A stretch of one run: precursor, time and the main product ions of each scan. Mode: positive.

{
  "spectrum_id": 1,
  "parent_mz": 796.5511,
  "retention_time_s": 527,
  "data": [[87.043, 9.2], [89.056, 7.5], [121.061, 6.4], [133.082, 14.5], [147.077, 12.8], [148.088, 6.4], [233.185, 24.4], [277.214, 11.5], [278.221, 11.7], [321.239, 7.3], [394.714, 6.0], [657.266, 6.0], [779.473, 8.1], [796.545, 100.0]]
}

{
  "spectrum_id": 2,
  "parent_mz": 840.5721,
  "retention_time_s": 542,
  "data": [[85.059, 9.2], [89.056, 9.5], [121.068, 12.4], [122.064, 8.6], [133.085, 17.6], [177.113, 18.4], [221.130, 10.1], [233.182, 13.0], [234.197, 9.8], [277.217, 23.6], [611.338, 8.9], [769.608, 8.6], [823.521, 10.9], [840.569, 100.0]]
}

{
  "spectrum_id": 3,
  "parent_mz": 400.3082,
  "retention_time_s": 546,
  "data": [[121.062, 8.3], [209.117, 6.2], [246.953, 6.8], [262.935, 5.6], [271.156, 100.0], [272.153, 7.2], [339.918, 5.8], [365.214, 6.8], [379.230, 6.2], [379.745, 6.2], [383.279, 91.7], [384.283, 17.8], [397.233, 5.8], [400.312, 50.4]]
}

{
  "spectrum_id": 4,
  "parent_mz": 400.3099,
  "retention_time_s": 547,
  "data": [[89.054, 6.4], [121.062, 9.5], [271.154, 72.4], [277.217, 5.8], [293.147, 5.8], [354.997, 7.4], [361.238, 8.7], [363.234, 6.4], [373.147, 6.6], [383.279, 100.0], [384.247, 6.4], [384.283, 6.0], [385.278, 7.0], [400.307, 35.2]]
}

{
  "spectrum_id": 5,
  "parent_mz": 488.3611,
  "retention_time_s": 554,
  "data": [[89.056, 34.1], [121.062, 42.3], [147.080, 14.8], [165.092, 42.3], [209.119, 11.9], [214.941, 9.9], [233.190, 19.6], [277.215, 47.2], [350.828, 14.8], [359.205, 43.5], [360.212, 12.8], [471.327, 80.4], [486.127, 16.2], [488.362, 100.0]]
}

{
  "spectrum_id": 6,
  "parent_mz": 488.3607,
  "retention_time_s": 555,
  "data": [[93.069, 7.7], [121.061, 12.4], [133.082, 17.2], [135.081, 7.7], [165.087, 10.5], [177.111, 10.7], [191.103, 10.3], [209.115, 8.4], [233.192, 33.3], [277.215, 17.0], [359.210, 37.1], [471.332, 100.0], [472.340, 7.7], [488.364, 81.1]]
}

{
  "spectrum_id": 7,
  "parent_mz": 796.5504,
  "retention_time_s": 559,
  "data": [[87.036, 6.1], [89.055, 8.5], [119.082, 6.3], [121.063, 7.9], [133.082, 13.1], [139.070, 6.1], [211.131, 13.3], [233.193, 10.5], [277.221, 12.9], [347.179, 11.5], [567.156, 5.7], [779.510, 6.7], [779.619, 9.1], [796.546, 100.0]]
}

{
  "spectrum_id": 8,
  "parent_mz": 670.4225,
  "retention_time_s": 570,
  "data": [[141.057, 3.5], [171.057, 4.3], [185.076, 5.0], [202.081, 2.9], [234.192, 2.9], [243.117, 5.4], [304.071, 3.2], [375.215, 4.2], [378.166, 3.1], [419.232, 5.5], [597.336, 5.0], [649.389, 3.3], [667.464, 6.8], [670.421, 100.0]]
}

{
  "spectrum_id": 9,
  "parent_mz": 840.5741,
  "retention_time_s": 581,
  "data": [[89.054, 35.3], [108.084, 10.1], [121.077, 9.2], [133.085, 38.4], [135.113, 7.6], [209.117, 13.4], [220.126, 9.0], [233.191, 16.0], [234.192, 13.2], [294.903, 9.2], [537.252, 8.7], [552.855, 7.8], [559.852, 8.1], [840.566, 100.0]]
}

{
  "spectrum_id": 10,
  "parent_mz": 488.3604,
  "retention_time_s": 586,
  "data": [[89.056, 14.7], [121.064, 13.1], [133.085, 9.8], [147.079, 10.2], [165.089, 7.7], [177.112, 7.1], [233.191, 10.3], [277.216, 17.2], [315.198, 6.3], [359.210, 29.4], [360.217, 7.6], [471.333, 100.0], [472.330, 7.3], [488.362, 82.2]]
}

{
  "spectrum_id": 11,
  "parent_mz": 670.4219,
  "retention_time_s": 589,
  "data": [[117.078, 3.7], [166.094, 3.1], [171.059, 4.4], [177.112, 3.7], [243.122, 5.4], [315.173, 4.4], [331.177, 4.8], [348.170, 3.8], [355.085, 3.8], [419.227, 4.8], [435.232, 6.2], [597.328, 4.8], [667.471, 5.4], [670.423, 100.0]]
}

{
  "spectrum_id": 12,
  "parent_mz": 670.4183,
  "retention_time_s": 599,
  "data": [[89.059, 5.6], [140.077, 3.5], [169.086, 3.6], [199.089, 4.6], [215.086, 7.2], [232.087, 3.6], [243.131, 6.0], [331.167, 3.6], [373.315, 3.7], [391.192, 3.7], [597.330, 5.0], [666.474, 4.0], [667.462, 6.2], [670.423, 100.0]]
}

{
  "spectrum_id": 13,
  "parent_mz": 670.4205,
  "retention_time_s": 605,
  "data": [[128.041, 3.2], [139.069, 5.2], [199.090, 6.4], [217.105, 3.2], [243.126, 3.1], [260.118, 4.4], [306.123, 3.4], [348.173, 3.1], [398.799, 3.3], [435.235, 4.3], [597.322, 3.9], [657.421, 3.4], [668.468, 4.2], [670.420, 100.0]]
}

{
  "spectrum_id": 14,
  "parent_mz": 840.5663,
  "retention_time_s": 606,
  "data": [[89.054, 28.4], [145.065, 8.1], [177.109, 8.9], [221.133, 7.8], [233.185, 27.6], [234.193, 11.7], [277.205, 16.4], [331.179, 7.6], [561.863, 7.0], [774.432, 9.1], [823.531, 25.0], [823.576, 7.3], [824.564, 8.1], [840.560, 100.0]]
}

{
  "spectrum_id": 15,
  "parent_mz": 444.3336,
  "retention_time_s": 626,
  "data": [[89.055, 11.0], [121.060, 16.6], [127.040, 10.4], [133.081, 17.5], [165.092, 18.2], [209.115, 18.5], [233.190, 14.0], [277.211, 18.8], [315.185, 42.2], [318.097, 11.7], [334.963, 10.4], [427.312, 100.0], [428.307, 37.3], [444.336, 63.6]]
}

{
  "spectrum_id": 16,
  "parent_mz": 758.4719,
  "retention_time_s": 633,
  "data": [[150.070, 3.4], [199.089, 4.7], [216.096, 3.6], [233.188, 4.3], [271.144, 3.0], [288.147, 3.1], [435.211, 3.4], [480.253, 4.7], [507.280, 5.5], [667.428, 2.8], [714.705, 2.7], [754.506, 5.8], [755.537, 3.9], [758.476, 100.0]]
}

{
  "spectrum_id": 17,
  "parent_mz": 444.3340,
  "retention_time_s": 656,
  "data": [[89.057, 9.9], [121.061, 19.3], [133.082, 12.4], [147.065, 4.5], [165.087, 5.5], [199.096, 4.8], [209.117, 10.2], [233.191, 12.5], [315.181, 31.2], [316.181, 8.7], [386.744, 4.9], [427.305, 100.0], [428.304, 11.4], [444.337, 63.7]]
}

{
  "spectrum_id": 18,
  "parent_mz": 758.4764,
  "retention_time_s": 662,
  "data": [[89.061, 2.0], [92.054, 2.0], [243.124, 2.7], [262.110, 2.2], [279.224, 2.2], [303.144, 5.1], [391.194, 3.0], [419.226, 2.8], [420.232, 2.3], [685.366, 4.8], [711.448, 2.1], [754.525, 9.6], [755.529, 7.6], [758.476, 100.0]]
}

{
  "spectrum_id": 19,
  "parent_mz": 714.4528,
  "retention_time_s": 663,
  "data": [[218.076, 3.7], [287.149, 4.1], [312.301, 2.5], [375.202, 3.3], [391.194, 3.1], [463.289, 2.5], [479.257, 2.5], [641.351, 6.6], [642.375, 2.8], [690.926, 2.8], [693.469, 2.8], [710.504, 9.2], [711.492, 2.9], [714.453, 100.0]]
}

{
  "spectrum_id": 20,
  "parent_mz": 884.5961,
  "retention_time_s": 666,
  "data": [[89.056, 12.6], [133.085, 25.4], [149.098, 6.4], [210.911, 6.2], [233.190, 33.6], [259.204, 11.4], [274.126, 6.9], [277.212, 15.8], [321.217, 6.7], [353.219, 6.2], [485.325, 6.4], [714.454, 6.7], [868.559, 16.3], [884.595, 100.0]]
}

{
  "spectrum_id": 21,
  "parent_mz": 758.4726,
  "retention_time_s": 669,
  "data": [[155.067, 1.9], [199.089, 3.4], [227.125, 2.4], [271.156, 2.9], [287.147, 2.2], [331.174, 3.8], [347.162, 2.2], [375.195, 2.5], [419.232, 2.0], [737.495, 3.9], [754.532, 8.2], [755.533, 8.4], [756.574, 2.1], [758.474, 100.0]]
}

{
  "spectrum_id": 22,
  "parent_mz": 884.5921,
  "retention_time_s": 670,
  "data": [[89.053, 8.8], [119.047, 6.7], [121.063, 12.0], [147.079, 6.7], [193.127, 7.1], [221.136, 9.0], [233.191, 9.2], [234.195, 10.1], [277.216, 17.2], [329.245, 6.9], [385.832, 6.9], [713.458, 11.2], [788.705, 7.3], [884.593, 100.0]]
}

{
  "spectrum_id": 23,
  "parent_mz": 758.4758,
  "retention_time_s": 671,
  "data": [[218.071, 2.5], [243.118, 4.9], [271.151, 2.5], [275.908, 2.8], [279.221, 2.5], [331.172, 6.8], [391.196, 7.9], [463.244, 2.5], [479.261, 2.8], [508.286, 2.9], [685.381, 6.5], [754.530, 5.6], [755.523, 5.2], [758.472, 100.0]]
}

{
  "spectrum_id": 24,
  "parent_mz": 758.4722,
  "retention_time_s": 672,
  "data": [[199.078, 3.4], [277.214, 6.0], [331.171, 3.9], [419.227, 4.3], [463.248, 3.4], [480.252, 2.6], [507.280, 2.7], [508.292, 4.6], [523.268, 5.7], [685.372, 3.9], [745.493, 3.0], [754.515, 3.7], [755.520, 5.0], [758.473, 100.0]]
}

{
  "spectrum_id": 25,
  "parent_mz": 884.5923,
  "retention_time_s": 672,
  "data": [[89.054, 24.8], [119.046, 13.4], [121.063, 29.5], [133.084, 29.9], [135.081, 16.9], [147.075, 12.6], [209.115, 17.7], [233.188, 29.9], [277.212, 34.6], [584.586, 15.7], [711.502, 15.4], [757.470, 14.6], [779.436, 12.6], [884.597, 100.0]]
}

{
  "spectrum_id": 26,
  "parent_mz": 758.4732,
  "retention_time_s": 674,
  "data": [[185.073, 3.0], [185.138, 2.5], [271.148, 2.4], [331.173, 3.8], [391.202, 2.4], [419.226, 5.3], [435.220, 5.7], [523.277, 2.6], [685.381, 5.3], [754.530, 9.5], [755.500, 6.0], [755.549, 3.8], [756.195, 2.5], [758.475, 100.0]]
}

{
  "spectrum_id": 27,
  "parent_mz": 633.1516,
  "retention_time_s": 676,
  "data": [[223.063, 14.3], [226.045, 8.2], [284.045, 7.7], [286.004, 9.7], [287.007, 12.8], [299.051, 14.8], [299.094, 7.9], [300.053, 10.2], [356.068, 11.0], [357.064, 22.7], [361.033, 7.9], [373.103, 17.9], [374.071, 8.7], [633.147, 100.0]]
}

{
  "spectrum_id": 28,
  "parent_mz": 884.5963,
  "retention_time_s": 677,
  "data": [[121.061, 17.3], [133.083, 23.9], [147.078, 11.1], [148.073, 8.5], [177.118, 11.4], [233.208, 9.7], [234.196, 9.7], [277.216, 16.2], [278.216, 10.2], [584.648, 9.1], [713.445, 13.6], [867.582, 12.5], [868.545, 10.8], [884.595, 100.0]]
}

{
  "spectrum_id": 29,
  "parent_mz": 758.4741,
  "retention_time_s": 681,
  "data": [[148.098, 3.2], [155.069, 4.9], [199.099, 3.1], [216.104, 2.9], [271.154, 4.4], [419.225, 3.5], [507.284, 6.2], [523.270, 3.8], [686.369, 2.7], [743.720, 2.7], [754.516, 7.4], [754.642, 4.4], [755.545, 3.6], [758.474, 100.0]]
}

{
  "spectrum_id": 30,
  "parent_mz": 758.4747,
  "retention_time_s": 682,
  "data": [[89.055, 4.8], [133.082, 2.9], [177.114, 3.2], [184.108, 2.4], [199.094, 3.7], [277.226, 3.0], [278.217, 3.1], [435.215, 3.5], [479.253, 2.8], [685.365, 2.8], [737.506, 3.6], [754.507, 4.8], [756.528, 2.5], [758.476, 100.0]]
}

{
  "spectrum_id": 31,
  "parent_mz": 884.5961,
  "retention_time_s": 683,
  "data": [[89.054, 7.1], [131.067, 20.1], [133.086, 21.4], [147.075, 6.9], [167.102, 9.9], [183.125, 6.9], [233.187, 22.4], [234.193, 14.2], [277.224, 38.2], [278.218, 9.4], [713.448, 10.2], [757.464, 10.9], [867.562, 7.1], [884.593, 100.0]]
}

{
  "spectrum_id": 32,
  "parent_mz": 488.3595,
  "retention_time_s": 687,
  "data": [[89.055, 21.1], [121.062, 26.2], [133.083, 23.0], [147.077, 9.9], [165.093, 16.3], [177.111, 5.7], [209.116, 5.6], [233.188, 26.4], [277.215, 31.1], [321.241, 5.8], [359.208, 30.6], [471.333, 95.0], [472.337, 7.7], [488.363, 100.0]]
}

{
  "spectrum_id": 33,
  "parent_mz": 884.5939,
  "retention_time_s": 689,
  "data": [[89.056, 19.7], [115.032, 6.2], [133.085, 14.0], [177.106, 8.2], [221.125, 6.9], [233.194, 24.8], [234.195, 11.1], [277.213, 26.0], [303.235, 6.7], [509.015, 6.2], [713.446, 10.9], [714.455, 7.5], [868.569, 7.8], [884.594, 100.0]]
}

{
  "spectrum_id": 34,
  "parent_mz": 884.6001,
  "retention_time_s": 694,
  "data": [[89.058, 15.5], [119.051, 7.5], [177.110, 9.9], [233.188, 15.0], [277.218, 38.6], [279.234, 6.8], [391.198, 8.8], [520.747, 7.1], [672.968, 7.1], [676.615, 9.1], [713.437, 11.0], [757.476, 8.8], [840.721, 8.6], [884.594, 100.0]]
}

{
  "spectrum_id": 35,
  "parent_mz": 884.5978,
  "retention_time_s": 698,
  "data": [[89.056, 33.7], [119.050, 6.0], [133.085, 28.3], [147.079, 6.2], [149.090, 7.7], [165.088, 6.0], [177.118, 6.7], [193.125, 6.7], [233.186, 22.1], [253.155, 6.7], [277.210, 11.6], [713.446, 14.1], [868.536, 6.2], [884.597, 100.0]]
}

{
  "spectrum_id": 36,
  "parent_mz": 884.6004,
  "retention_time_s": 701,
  "data": [[89.052, 8.8], [117.068, 9.4], [131.070, 17.3], [133.085, 10.1], [149.096, 6.8], [177.111, 16.4], [206.126, 9.2], [233.190, 18.4], [259.196, 12.0], [277.212, 11.8], [277.237, 7.2], [713.441, 7.4], [867.584, 10.1], [884.592, 100.0]]
}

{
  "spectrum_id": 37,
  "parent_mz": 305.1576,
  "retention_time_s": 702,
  "data": [[82.941, 7.1], [113.035, 5.5], [157.126, 5.9], [177.111, 8.8], [178.902, 8.4], [180.914, 11.3], [237.980, 10.1], [265.882, 8.0], [284.151, 5.9], [285.128, 15.1], [301.711, 7.1], [303.138, 13.0], [303.189, 5.5], [305.160, 100.0]]
}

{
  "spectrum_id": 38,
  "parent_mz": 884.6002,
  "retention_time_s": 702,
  "data": [[89.057, 6.3], [121.064, 8.9], [147.077, 4.5], [163.109, 5.0], [177.076, 5.6], [177.111, 7.9], [233.191, 19.2], [234.190, 4.4], [277.216, 17.9], [420.200, 4.8], [713.452, 10.5], [757.502, 4.7], [867.584, 7.4], [884.598, 100.0]]
}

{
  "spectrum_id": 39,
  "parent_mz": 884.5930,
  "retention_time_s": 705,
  "data": [[87.040, 12.2], [121.061, 11.0], [133.080, 7.6], [133.098, 9.9], [135.080, 5.9], [147.080, 6.8], [191.095, 6.1], [233.188, 5.9], [234.189, 8.1], [277.218, 26.3], [713.460, 10.7], [714.452, 10.5], [867.560, 17.3], [884.590, 100.0]]
}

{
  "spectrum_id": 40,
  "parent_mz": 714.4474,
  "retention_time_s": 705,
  "data": [[155.068, 2.9], [199.093, 4.5], [233.188, 2.4], [243.117, 5.8], [287.147, 4.6], [375.196, 2.4], [376.206, 2.6], [463.253, 2.6], [479.247, 2.1], [641.350, 2.4], [710.499, 3.3], [711.490, 3.5], [712.507, 2.0], [714.449, 100.0]]
}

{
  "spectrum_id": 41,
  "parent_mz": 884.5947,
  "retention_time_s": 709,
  "data": [[89.055, 33.7], [106.038, 7.2], [121.063, 17.7], [133.083, 28.1], [134.068, 9.1], [135.114, 7.9], [177.113, 19.3], [233.191, 22.1], [277.203, 8.4], [278.218, 10.9], [321.241, 7.7], [713.473, 25.3], [821.135, 6.7], [884.593, 100.0]]
}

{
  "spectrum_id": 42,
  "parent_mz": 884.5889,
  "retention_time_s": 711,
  "data": [[87.039, 6.8], [89.054, 11.0], [133.083, 11.0], [233.190, 12.6], [234.191, 6.2], [277.219, 14.1], [278.221, 7.0], [359.215, 6.7], [625.395, 5.6], [713.424, 7.5], [713.470, 7.6], [714.439, 10.9], [867.586, 5.8], [884.597, 100.0]]
}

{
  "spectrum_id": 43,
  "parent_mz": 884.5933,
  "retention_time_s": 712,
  "data": [[131.069, 7.0], [149.089, 5.5], [149.130, 7.2], [165.090, 6.8], [177.112, 17.0], [193.121, 8.3], [209.110, 5.7], [233.195, 25.8], [277.209, 6.4], [713.445, 19.3], [714.448, 7.6], [867.558, 6.1], [867.591, 7.0], [884.595, 100.0]]
}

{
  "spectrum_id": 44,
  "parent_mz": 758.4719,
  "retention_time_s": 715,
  "data": [[134.086, 4.4], [199.091, 3.8], [218.086, 2.6], [227.126, 4.5], [243.120, 5.3], [262.115, 2.9], [279.156, 2.3], [419.223, 3.0], [507.280, 2.4], [523.283, 3.8], [685.381, 2.4], [754.518, 6.9], [755.512, 6.2], [758.474, 100.0]]
}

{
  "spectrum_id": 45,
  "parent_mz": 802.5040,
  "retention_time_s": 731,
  "data": [[171.068, 3.1], [243.121, 4.8], [331.170, 5.0], [347.165, 7.6], [375.196, 4.8], [463.246, 3.1], [479.260, 3.5], [551.299, 6.5], [567.294, 4.7], [673.212, 3.2], [698.382, 3.1], [798.547, 10.7], [799.548, 5.6], [802.496, 100.0]]
}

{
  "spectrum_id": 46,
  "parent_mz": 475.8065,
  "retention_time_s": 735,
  "data": [[133.082, 37.5], [209.117, 51.8], [233.183, 36.6], [241.129, 33.0], [324.232, 28.6], [326.713, 31.2], [408.748, 100.0], [411.727, 66.9], [411.756, 31.2], [459.264, 42.8], [464.806, 55.4], [465.316, 58.9], [467.294, 70.6], [473.333, 38.4]]
}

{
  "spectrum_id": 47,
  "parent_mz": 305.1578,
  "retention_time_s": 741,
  "data": [[168.979, 11.4], [169.983, 5.3], [284.934, 4.5], [303.139, 22.5], [303.256, 9.0], [305.157, 100.0]]
}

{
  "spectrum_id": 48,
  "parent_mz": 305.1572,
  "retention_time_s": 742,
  "data": [[131.069, 8.3], [161.131, 7.6], [212.230, 4.2], [270.104, 4.5], [305.157, 100.0]]
}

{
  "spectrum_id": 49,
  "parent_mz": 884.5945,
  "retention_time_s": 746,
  "data": [[117.089, 8.8], [119.046, 5.7], [133.084, 27.3], [135.078, 6.1], [177.112, 10.9], [233.189, 12.8], [277.217, 11.9], [279.155, 6.2], [311.301, 6.1], [320.255, 6.1], [713.446, 19.6], [714.453, 14.7], [715.460, 5.7], [884.593, 100.0]]
}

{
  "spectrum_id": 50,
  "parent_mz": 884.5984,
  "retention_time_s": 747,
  "data": [[89.055, 20.0], [90.060, 11.3], [133.084, 21.1], [147.077, 10.0], [177.109, 11.1], [233.191, 20.0], [234.194, 16.1], [277.215, 11.5], [278.221, 9.6], [375.198, 13.1], [435.221, 11.1], [713.448, 33.1], [714.455, 24.8], [884.591, 100.0]]
}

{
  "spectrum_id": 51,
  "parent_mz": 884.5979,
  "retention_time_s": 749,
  "data": [[87.041, 8.6], [89.055, 12.3], [133.082, 7.5], [165.090, 8.6], [177.108, 5.0], [233.190, 22.3], [277.218, 6.8], [277.245, 6.0], [581.360, 5.6], [713.440, 32.2], [714.452, 14.1], [867.553, 9.3], [867.599, 9.1], [884.597, 100.0]]
}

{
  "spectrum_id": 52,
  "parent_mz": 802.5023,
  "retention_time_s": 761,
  "data": [[90.970, 2.3], [155.068, 3.7], [259.207, 2.4], [271.151, 5.7], [311.306, 2.6], [331.171, 7.6], [347.172, 2.6], [435.224, 2.9], [552.308, 4.1], [729.398, 2.7], [781.526, 3.2], [798.548, 9.6], [799.560, 6.3], [802.499, 100.0]]
}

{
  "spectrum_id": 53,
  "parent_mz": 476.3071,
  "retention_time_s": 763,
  "data": [[178.131, 29.3], [197.100, 34.5], [210.112, 28.4], [232.138, 40.5], [353.208, 28.4], [411.233, 100.0], [412.239, 37.9], [451.225, 44.8], [459.279, 84.5], [460.285, 33.6], [465.320, 38.8], [467.288, 57.8], [467.316, 37.9], [467.783, 29.3]]
}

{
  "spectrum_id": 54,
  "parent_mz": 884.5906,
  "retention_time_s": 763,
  "data": [[89.056, 33.9], [131.071, 8.0], [133.084, 32.5], [147.079, 7.7], [177.115, 7.7], [199.093, 13.9], [223.149, 7.3], [233.189, 32.1], [278.219, 7.3], [359.005, 8.6], [713.449, 46.1], [714.456, 28.0], [715.447, 10.0], [884.591, 100.0]]
}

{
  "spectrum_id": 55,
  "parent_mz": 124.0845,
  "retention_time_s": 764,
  "data": [[83.055, 8.4], [124.084, 100.0]]
}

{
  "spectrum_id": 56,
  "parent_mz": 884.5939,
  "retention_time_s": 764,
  "data": [[87.040, 10.0], [131.074, 9.6], [133.082, 6.3], [177.107, 7.9], [193.122, 8.1], [233.188, 16.8], [347.182, 6.6], [713.442, 38.4], [714.449, 21.8], [715.445, 8.3], [741.438, 8.3], [867.581, 10.9], [868.586, 11.3], [884.596, 100.0]]
}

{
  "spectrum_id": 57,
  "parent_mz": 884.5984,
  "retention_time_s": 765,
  "data": [[87.039, 8.3], [117.088, 8.8], [133.084, 15.5], [149.092, 8.3], [233.189, 17.1], [234.194, 11.7], [277.215, 17.1], [278.214, 13.7], [315.178, 9.0], [713.442, 58.8], [714.445, 47.3], [715.443, 9.0], [868.588, 9.0], [884.593, 100.0]]
}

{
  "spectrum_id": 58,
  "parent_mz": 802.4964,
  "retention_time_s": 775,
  "data": [[155.069, 3.6], [171.061, 8.8], [287.145, 4.1], [311.297, 3.9], [391.195, 2.7], [463.253, 3.0], [479.254, 3.7], [567.302, 3.4], [669.416, 3.7], [670.420, 3.2], [719.296, 2.6], [798.550, 7.9], [799.563, 7.7], [802.499, 100.0]]
}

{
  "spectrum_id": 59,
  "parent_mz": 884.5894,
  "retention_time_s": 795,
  "data": [[89.055, 17.4], [133.079, 13.5], [147.076, 5.3], [165.093, 5.1], [177.114, 10.2], [209.121, 5.1], [233.187, 17.7], [277.210, 12.9], [278.220, 5.3], [384.762, 6.4], [713.442, 53.4], [714.454, 25.5], [715.469, 8.7], [884.596, 100.0]]
}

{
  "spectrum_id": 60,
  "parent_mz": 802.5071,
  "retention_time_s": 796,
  "data": [[207.119, 2.5], [218.080, 2.5], [271.133, 2.6], [279.238, 2.6], [287.147, 4.5], [375.192, 2.7], [391.200, 2.7], [392.022, 2.6], [435.223, 4.6], [463.241, 2.3], [669.429, 4.5], [781.515, 5.7], [798.554, 19.8], [802.502, 100.0]]
}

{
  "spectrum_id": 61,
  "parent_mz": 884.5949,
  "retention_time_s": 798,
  "data": [[89.055, 28.9], [121.064, 6.3], [131.067, 6.1], [133.083, 15.2], [177.110, 13.1], [209.118, 8.9], [233.188, 25.5], [277.215, 22.2], [541.369, 6.5], [639.355, 6.9], [713.446, 68.3], [714.443, 20.4], [715.471, 11.1], [884.601, 100.0]]
}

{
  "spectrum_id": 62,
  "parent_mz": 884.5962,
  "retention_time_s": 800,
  "data": [[89.054, 18.3], [121.064, 7.4], [131.068, 9.4], [133.086, 19.7], [149.094, 7.8], [177.110, 10.0], [233.189, 34.7], [234.188, 9.0], [277.222, 8.6], [311.296, 7.2], [713.450, 92.0], [714.446, 30.5], [715.461, 7.2], [884.599, 100.0]]
}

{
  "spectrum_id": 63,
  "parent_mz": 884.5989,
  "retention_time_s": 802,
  "data": [[87.039, 12.7], [89.055, 12.3], [149.091, 9.9], [165.090, 9.2], [175.101, 8.8], [233.188, 29.2], [277.217, 22.2], [278.225, 7.4], [441.230, 9.6], [551.291, 7.2], [713.446, 91.0], [714.449, 34.3], [757.457, 9.4], [884.591, 100.0]]
}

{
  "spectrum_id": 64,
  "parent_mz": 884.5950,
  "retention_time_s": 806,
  "data": [[89.032, 5.8], [89.054, 8.2], [133.081, 7.2], [177.130, 5.4], [233.187, 9.8], [277.220, 13.5], [287.146, 6.1], [493.321, 8.2], [713.445, 100.0], [714.449, 26.2], [715.441, 8.4], [757.483, 10.7], [868.572, 5.4], [884.598, 78.0]]
}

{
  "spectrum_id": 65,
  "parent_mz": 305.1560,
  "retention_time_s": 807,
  "data": [[138.908, 7.3], [302.245, 3.4], [303.142, 16.0], [305.156, 100.0]]
}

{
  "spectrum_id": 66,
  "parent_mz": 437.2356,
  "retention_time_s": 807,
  "data": [[77.035, 6.6], [80.941, 5.9], [94.999, 6.9], [140.065, 4.8], [178.112, 5.9], [190.907, 4.8], [265.957, 6.6], [320.862, 15.7], [363.166, 5.3], [403.296, 5.1], [421.344, 4.8], [434.252, 9.3], [434.760, 21.5], [437.235, 100.0]]
}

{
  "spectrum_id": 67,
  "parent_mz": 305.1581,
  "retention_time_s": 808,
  "data": [[80.943, 7.7], [113.057, 4.6], [133.976, 3.3], [182.918, 4.8], [303.154, 11.2], [305.157, 100.0]]
}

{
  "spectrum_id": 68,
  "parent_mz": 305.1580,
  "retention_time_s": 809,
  "data": [[113.059, 6.5], [138.894, 10.3], [303.140, 17.3], [305.156, 100.0]]
}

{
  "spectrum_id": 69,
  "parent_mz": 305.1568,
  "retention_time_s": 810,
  "data": [[233.081, 3.5], [266.167, 5.5], [303.141, 22.4], [305.157, 100.0]]
}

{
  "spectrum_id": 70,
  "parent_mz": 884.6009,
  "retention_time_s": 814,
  "data": [[87.040, 13.2], [118.069, 9.0], [121.067, 10.3], [165.088, 10.9], [233.188, 23.9], [277.214, 16.9], [523.260, 10.9], [713.441, 89.9], [714.446, 33.3], [715.445, 8.6], [757.470, 18.2], [867.571, 11.7], [868.576, 9.2], [884.595, 100.0]]
}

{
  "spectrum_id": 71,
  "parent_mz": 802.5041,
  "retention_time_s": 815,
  "data": [[121.064, 2.9], [185.075, 3.1], [199.094, 3.2], [216.094, 2.8], [287.143, 3.3], [376.206, 3.0], [435.217, 3.6], [463.242, 6.5], [479.244, 4.0], [669.425, 6.3], [670.421, 3.1], [798.535, 7.9], [799.570, 4.0], [802.498, 100.0]]
}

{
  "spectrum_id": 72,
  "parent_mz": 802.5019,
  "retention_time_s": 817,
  "data": [[89.058, 4.0], [188.062, 2.9], [232.091, 3.6], [287.145, 3.1], [331.186, 3.1], [375.196, 3.9], [463.257, 3.2], [537.330, 5.9], [551.301, 3.5], [567.303, 3.1], [669.425, 4.1], [798.553, 9.9], [799.551, 4.4], [802.500, 100.0]]
}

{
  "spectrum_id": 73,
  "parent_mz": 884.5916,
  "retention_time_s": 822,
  "data": [[87.039, 15.6], [89.055, 28.6], [121.059, 7.8], [133.080, 19.5], [175.094, 9.6], [233.187, 23.6], [277.216, 29.6], [456.285, 10.9], [537.821, 9.6], [713.445, 88.0], [714.449, 32.2], [757.480, 14.6], [867.568, 19.5], [884.591, 100.0]]
}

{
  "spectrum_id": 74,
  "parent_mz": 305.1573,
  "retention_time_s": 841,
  "data": [[212.241, 2.8], [303.101, 5.5], [303.134, 2.6], [305.157, 100.0]]
}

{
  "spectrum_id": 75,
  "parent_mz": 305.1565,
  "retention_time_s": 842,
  "data": [[212.238, 7.1], [265.983, 3.0], [303.138, 14.6], [305.157, 100.0]]
}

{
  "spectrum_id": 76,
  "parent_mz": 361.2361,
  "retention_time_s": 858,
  "data": [[90.973, 9.8], [158.958, 10.8], [192.887, 1.9], [224.088, 3.1], [226.944, 10.5], [294.939, 5.1], [305.163, 3.1], [321.944, 2.7], [359.253, 5.3], [361.238, 100.0]]
}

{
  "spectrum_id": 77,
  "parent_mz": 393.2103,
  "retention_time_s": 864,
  "data": [[90.965, 7.0], [119.004, 3.2], [129.978, 6.2], [158.961, 18.9], [226.950, 24.3], [255.016, 7.6], [255.927, 6.2], [280.906, 8.1], [280.930, 7.6], [357.207, 4.6], [391.200, 11.3], [391.261, 10.0], [393.212, 100.0]]
}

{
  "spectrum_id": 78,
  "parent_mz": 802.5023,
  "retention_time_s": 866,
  "data": [[199.093, 3.7], [233.196, 3.7], [271.152, 4.0], [311.295, 14.3], [375.207, 6.9], [523.276, 3.8], [669.422, 6.0], [670.434, 3.6], [671.416, 3.3], [729.413, 3.1], [798.555, 7.8], [798.648, 4.9], [799.552, 5.6], [802.500, 100.0]]
}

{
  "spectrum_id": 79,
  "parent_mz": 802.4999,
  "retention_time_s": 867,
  "data": [[199.093, 4.3], [271.154, 3.7], [311.293, 11.6], [312.293, 5.4], [331.165, 4.2], [479.248, 6.4], [551.302, 5.2], [567.305, 4.9], [669.419, 9.5], [670.415, 4.4], [729.390, 3.8], [798.545, 8.7], [799.568, 4.4], [802.501, 100.0]]
}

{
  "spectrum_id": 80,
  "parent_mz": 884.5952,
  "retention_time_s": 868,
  "data": [[89.054, 10.2], [133.082, 15.4], [167.006, 7.8], [177.110, 15.9], [209.106, 6.0], [226.947, 7.9], [233.188, 18.0], [259.203, 6.4], [277.216, 12.6], [278.225, 6.1], [507.269, 6.7], [713.448, 23.4], [757.482, 8.1], [884.597, 100.0]]
}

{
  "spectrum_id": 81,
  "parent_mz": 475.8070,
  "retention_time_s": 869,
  "data": [[80.048, 37.1], [89.057, 100.0], [121.061, 36.2], [133.085, 47.4], [221.137, 29.3], [226.951, 45.7], [232.132, 29.3], [326.213, 44.0], [408.756, 80.2], [409.251, 37.1], [411.241, 53.5], [459.294, 59.5], [467.296, 53.5], [475.806, 71.5]]
}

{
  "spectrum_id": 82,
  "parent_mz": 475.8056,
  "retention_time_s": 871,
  "data": [[89.054, 33.3], [121.061, 21.2], [133.085, 28.5], [173.987, 26.7], [177.110, 30.9], [234.189, 22.4], [298.171, 29.1], [348.223, 24.9], [409.254, 38.2], [411.217, 35.8], [445.787, 27.3], [467.299, 58.8], [472.753, 34.5], [475.806, 100.0]]
}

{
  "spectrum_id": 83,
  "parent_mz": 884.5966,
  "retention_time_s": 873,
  "data": [[87.035, 5.6], [89.057, 26.6], [133.079, 9.1], [158.961, 9.7], [165.088, 9.3], [177.128, 7.6], [226.955, 6.2], [233.188, 12.3], [277.214, 19.2], [845.539, 6.8], [867.571, 7.0], [868.571, 10.0], [882.595, 12.5], [884.596, 100.0]]
}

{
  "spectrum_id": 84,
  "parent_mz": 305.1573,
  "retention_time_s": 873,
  "data": [[179.139, 6.4], [182.063, 3.0], [212.240, 8.4], [213.248, 2.7], [240.049, 5.7], [303.142, 18.7], [305.158, 100.0]]
}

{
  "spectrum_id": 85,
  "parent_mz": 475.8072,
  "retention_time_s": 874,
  "data": [[89.054, 76.7], [122.064, 40.4], [133.084, 32.9], [177.111, 31.5], [221.141, 51.4], [233.190, 44.5], [277.218, 46.6], [304.190, 25.3], [407.205, 48.6], [409.245, 56.8], [411.225, 30.1], [459.285, 53.4], [464.816, 91.8], [467.290, 100.0]]
}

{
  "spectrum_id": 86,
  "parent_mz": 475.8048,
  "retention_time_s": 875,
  "data": [[89.056, 38.3], [209.118, 30.0], [265.162, 22.9], [277.216, 35.3], [385.228, 23.4], [408.755, 67.4], [411.232, 41.0], [459.284, 100.0], [460.278, 21.1], [464.808, 39.2], [465.322, 63.4], [467.283, 39.2], [473.328, 34.4], [475.807, 51.1]]
}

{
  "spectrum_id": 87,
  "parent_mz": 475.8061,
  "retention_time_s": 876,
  "data": [[89.057, 100.0], [133.083, 50.0], [221.139, 40.1], [233.192, 33.8], [243.159, 34.5], [278.221, 28.9], [317.696, 29.6], [409.258, 66.9], [409.751, 43.0], [459.295, 49.3], [464.816, 52.1], [467.292, 86.6], [467.799, 35.9], [475.808, 90.1]]
}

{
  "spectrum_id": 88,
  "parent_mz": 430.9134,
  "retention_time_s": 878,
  "data": [[90.973, 49.8], [121.061, 8.4], [133.061, 9.9], [133.084, 23.8], [158.963, 23.1], [183.036, 8.4], [184.887, 11.4], [226.953, 100.0], [294.936, 8.1], [301.711, 11.4], [360.159, 8.1], [362.917, 9.5], [415.260, 26.0], [416.265, 12.1]]
}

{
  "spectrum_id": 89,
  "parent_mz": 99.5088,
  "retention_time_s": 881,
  "data": [[87.999, 67.8], [89.000, 29.6], [97.007, 100.0], [98.004, 46.7]]
}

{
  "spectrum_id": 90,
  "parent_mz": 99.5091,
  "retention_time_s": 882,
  "data": [[74.938, 6.4], [88.000, 12.3], [88.997, 12.3], [97.006, 100.0], [98.004, 8.9]]
}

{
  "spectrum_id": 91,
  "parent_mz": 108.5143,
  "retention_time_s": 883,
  "data": [[77.994, 20.8], [85.998, 12.4], [87.001, 100.0], [90.017, 12.0], [90.944, 13.1], [95.006, 6.4], [96.004, 59.4], [100.018, 7.8], [105.010, 11.3]]
}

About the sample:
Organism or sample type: Citrus sinensis
Mass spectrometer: maXis 4G
Study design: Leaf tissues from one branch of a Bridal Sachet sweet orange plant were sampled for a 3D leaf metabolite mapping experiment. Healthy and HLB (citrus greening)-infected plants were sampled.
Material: leaf
Extract: ethanol (100%)
Title: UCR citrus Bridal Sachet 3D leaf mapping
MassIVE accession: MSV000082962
